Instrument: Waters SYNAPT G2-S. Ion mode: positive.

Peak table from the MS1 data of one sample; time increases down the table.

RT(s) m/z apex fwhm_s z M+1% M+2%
536 647.367 3.3e4 13 2 74 -
536 529.315 1.7e4 17 - - -
536 537.300 1.1e4 25 - - -
536 655.355 8.4e3 22 - - -
536 657.363 2.9e3 22 - - -
541 485.289 6.0e4 16 - - -
541 832.488 2.8e4 12 - - -
541 515.288 1.1e4 16 - - -
541 507.804 1.0e4 16 - - -
545 683.432 5.2e5 17 1 33 -
545 727.459 3.9e5 17 - - -
545 639.406 2.4e5 17 1 32 -
545 771.484 1.5e5 17 1 39 -
545 787.458 7.0e4 17 - - -
545 766.529 3.2e4 17 - - -
545 690.414 7.9e3 21 2 69 -
545 668.400 7.3e3 17 - - -
545 698.405 6.3e3 37 - - -
545 712.427 5.0e3 21 - - -
545 624.376 3.9e3 17 - - -
545 750.504 3.4e3 16 - - -
548 551.354 1.8e5 16 1 30 -
548 507.328 1.7e5 16 - - -
548 595.380 1.1e5 12 1 30 -
548 567.328 4.3e4 16 - - -
548 611.354 4.2e4 12 - - -
548 590.425 2.6e4 12 - - -
548 479.276 9.6e3 24 - - -
557 669.396 5.4e3 17 - - -
557 713.423 5.0e3 17 - - -
562 623.374 2.7e3 17 - - -
565 341.266 6.1e4 17 1 19 -
565 297.240 5.4e4 17 1 16 -
565 385.291 4.2e4 25 - - -
565 429.317 3.5e4 20 - - -
565 473.344 8.0e3 17 - - -
565 357.239 6.1e3 17 - - -
565 535.323 3.0e3 33 - - -
570 144.102 4.6e3 76 - - -
577 311.255 6.5e4 15 1 17 -
577 355.281 1.9e4 15 1 22 -
577 327.230 5.1e3 15 1 18 11
577 371.255 2.7e3 15 - - -
577 256.264 2.7e3 15 - - -
582 399.307 8.9e3 12 1 23 -
582 170.097 6.7e3 244 - - -
582 443.333 5.2e3 28 - - -
582 337.235 2.7e3 20 - - -
585 282.221 3.3e3 25 - - -
590 325.271 1.7e4 13 1 20 -
594 550.627 9.2e3 16 - - -
598 413.323 1.1e4 15 - - -
598 369.297 9.7e3 20 1 26 -
598 457.348 6.6e3 15 - - -
598 501.374 4.7e3 28 - - -
605 215.125 2.7e3 244 - - -
610 173.079 3.9e3 256 - - -
633 429.240 1.2e4 15 1 23 -
633 413.266 1.2e4 15 1 26 -
638 229.141 4.0e3 249 - - -
649 610.183 9.4e3 16 1 56 42
649 631.111 7.4e3 16 - - -
649 633.111 3.5e3 12 1 39 16
649 638.214 2.7e3 12 1 52 -
702 217.105 4.1e3 252 - - -
730 125.083 2.8e3 244 - - -
766 557.092 5.7e3 15 1 52 49
789 124.087 2.1e4 23 1 8 -
789 247.167 3.3e3 20 - - -
794 103.956 9.3e3 64 - - -
794 102.128 6.9e3 15 - - -
794 105.954 5.1e3 15 - - -
794 144.982 5.0e3 168 - - -
794 317.120 2.7e3 244 - - -
797 258.899 9.4e3 25 - - -
797 274.873 4.6e3 12 - - -
797 598.835 2.8e3 12 - - -
797 128.144 2.7e3 20 - - -
801 230.141 9.7e3 15 - - -
801 165.114 6.2e3 24 - - -
801 194.118 3.5e3 20 - - -
806 139.988 1.4e5 20 - - -
809 122.964 3.0e3 12 - - -
814 184.885 3.8e3 16 - - -
822 113.964 2.3e4 39 - - -
822 141.959 7.8e3 39 - - -
825 137.988 2.1e4 36 1 7 -
825 142.967 4.1e3 36 - - -
829 126.972 5.3e3 39 - - -
829 236.939 4.5e3 60 - - -
829 159.957 3.9e3 55 - - -
829 130.967 3.8e3 44 - - -
829 158.962 3.8e3 76 - - -
829 262.857 3.2e3 36 1 14 -
829 114.971 2.7e3 47 - - -
833 190.933 7.9e3 51 - - -
833 112.956 4.1e3 47 - - -
833 117.935 3.9e3 43 - - -
837 167.917 2.7e3 59 - - -
